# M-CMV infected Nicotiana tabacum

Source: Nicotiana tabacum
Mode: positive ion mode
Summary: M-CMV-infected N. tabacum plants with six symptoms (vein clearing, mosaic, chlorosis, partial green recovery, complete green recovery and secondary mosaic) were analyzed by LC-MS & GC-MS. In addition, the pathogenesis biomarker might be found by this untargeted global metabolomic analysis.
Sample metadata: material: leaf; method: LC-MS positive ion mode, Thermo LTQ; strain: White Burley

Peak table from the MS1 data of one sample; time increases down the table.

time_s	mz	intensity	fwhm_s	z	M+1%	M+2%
190	308.7	8.9e3	7	-	-	-
190	361.5	8.5e3	4	-	-	-
190	260.2	7.6e3	4	-	-	-
190	432.2	3.6e4	2	1	29	-
190	437.5	2.0e4	2	1	39	-
190	250.1	1.1e4	3	-	-	-
190	231.2	9.8e3	8	-	-	-
190	354.4	9.0e3	4	-	-	-
190	366.2	8.4e3	3	-	-	-
191	353.3	1.2e4	2	-	-	-
191	371.3	1.1e4	3	-	-	-
191	177.1	1.0e4	10	-	-	-
191	316.2	9.6e3	2	-	-	-
191	314.2	7.6e3	7	-	-	-
191	405.3	2.4e4	2	-	-	-
191	215.1	2.1e4	3	-	-	-
191	299.2	1.0e4	3	-	-	-
191	111.1	9.0e3	35	-	-	-
192	374.2	1.3e4	3	-	-	-
192	442.2	1.2e4	2	1	38	-
192	554.1	9.1e3	1	-	-	-
192	179.4	2.1e4	3	-	-	-
192	688.3	3.7e4	2	1	46	15
192	517.1	1.8e4	3	1	45	-
192	347.3	1.4e4	2	-	-	-
192	710.5	8.2e3	2	-	-	-
193	449.2	1.1e4	3	-	-	-
193	82.4	1.1e4	2	-	-	-
193	348.2	2.1e4	2	-	-	-
193	630.7	1.7e4	3	-	-	-
193	726.5	1.6e4	2	1	38	-
193	255.2	1.5e4	2	-	-	-
193	359.4	8.6e3	2	-	-	-
193	945.4	7.6e3	2	-	-	-
194	434.3	1.7e4	3	1	29	-
194	138.1	1.3e4	5	-	-	-
194	276.0	1.3e4	2	-	-	-
194	262.2	1.1e4	7	-	-	-
194	332.1	1.0e4	3	-	-	-
195	294.1	8.1e3	6	-	-	-
